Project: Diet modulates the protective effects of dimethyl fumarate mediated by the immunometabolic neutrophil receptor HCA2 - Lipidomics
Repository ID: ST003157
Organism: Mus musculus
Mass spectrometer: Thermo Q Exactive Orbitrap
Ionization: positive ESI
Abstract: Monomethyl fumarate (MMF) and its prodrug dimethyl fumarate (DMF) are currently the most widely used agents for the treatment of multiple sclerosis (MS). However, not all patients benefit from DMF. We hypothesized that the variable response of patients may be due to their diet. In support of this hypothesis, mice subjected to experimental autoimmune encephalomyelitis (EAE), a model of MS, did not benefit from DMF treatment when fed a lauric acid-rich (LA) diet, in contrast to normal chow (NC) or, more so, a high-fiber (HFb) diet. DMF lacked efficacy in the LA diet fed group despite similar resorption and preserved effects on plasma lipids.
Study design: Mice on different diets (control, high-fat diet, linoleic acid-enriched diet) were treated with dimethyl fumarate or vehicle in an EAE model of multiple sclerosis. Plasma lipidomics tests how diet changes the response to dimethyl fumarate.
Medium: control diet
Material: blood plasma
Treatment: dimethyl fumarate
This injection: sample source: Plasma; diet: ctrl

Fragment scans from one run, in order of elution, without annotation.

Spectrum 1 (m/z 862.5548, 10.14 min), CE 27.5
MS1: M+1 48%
86.097 33
91.952 14
146.982 100
184.074 12
589.521 23
611.503 78
735.496 37
794.573 24

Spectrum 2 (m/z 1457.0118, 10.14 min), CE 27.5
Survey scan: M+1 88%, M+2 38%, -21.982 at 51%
146.982 64
184.074 56
399.806 6
589.522 32
611.414 9
611.503 100
731.483 7
735.495 39
794.571 27
939.820 7

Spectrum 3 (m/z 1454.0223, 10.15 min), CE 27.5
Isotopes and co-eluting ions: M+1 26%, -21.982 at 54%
146.983 61
366.019 35
600.514 36
607.506 54
731.499 100
732.496 93
763.891 36
786.963 37
1022.957 36
1402.740 37

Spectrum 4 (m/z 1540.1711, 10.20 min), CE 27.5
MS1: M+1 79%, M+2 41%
184.074 100

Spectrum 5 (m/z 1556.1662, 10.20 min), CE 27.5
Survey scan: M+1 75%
146.982 4
184.074 100
649.522 4

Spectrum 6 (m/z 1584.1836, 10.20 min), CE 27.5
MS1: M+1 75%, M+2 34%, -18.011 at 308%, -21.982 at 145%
146.982 16
184.074 100
185.077 9
359.722 4
361.613 4
611.501 12
633.528 7
731.503 10
817.609 5
821.994 5

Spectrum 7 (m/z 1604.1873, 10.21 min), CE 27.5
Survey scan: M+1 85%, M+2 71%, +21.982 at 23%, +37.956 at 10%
146.982 18
184.074 100
228.243 4
286.250 5
330.314 5
334.621 4
611.506 23
649.519 12
786.938 6
990.564 5

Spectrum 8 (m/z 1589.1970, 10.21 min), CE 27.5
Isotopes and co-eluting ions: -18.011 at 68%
146.982 17
184.074 100
185.077 7
611.509 12
633.523 9
634.535 6
735.501 9
757.519 16
758.520 7
794.585 9

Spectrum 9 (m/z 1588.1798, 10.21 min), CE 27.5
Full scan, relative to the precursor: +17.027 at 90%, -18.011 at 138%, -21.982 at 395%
146.982 14
184.074 100
611.508 14
633.522 13
731.512 9
735.497 10
757.521 21
790.572 7
794.586 11
816.594 7

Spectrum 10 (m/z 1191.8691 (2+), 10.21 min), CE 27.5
454.941 24
589.525 32
610.951 25
611.499 100
633.522 32
696.030 26
735.499 70
794.568 69
795.581 36
1769.274 34

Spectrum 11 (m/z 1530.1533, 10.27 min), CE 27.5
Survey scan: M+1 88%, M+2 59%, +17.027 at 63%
113.185 6
115.486 6
184.074 100
220.084 6
349.734 6
380.867 6
700.718 6
939.375 7
1285.898 7

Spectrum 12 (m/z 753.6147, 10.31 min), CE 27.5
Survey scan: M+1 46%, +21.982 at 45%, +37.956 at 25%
86.097 5
184.074 100
570.524 6
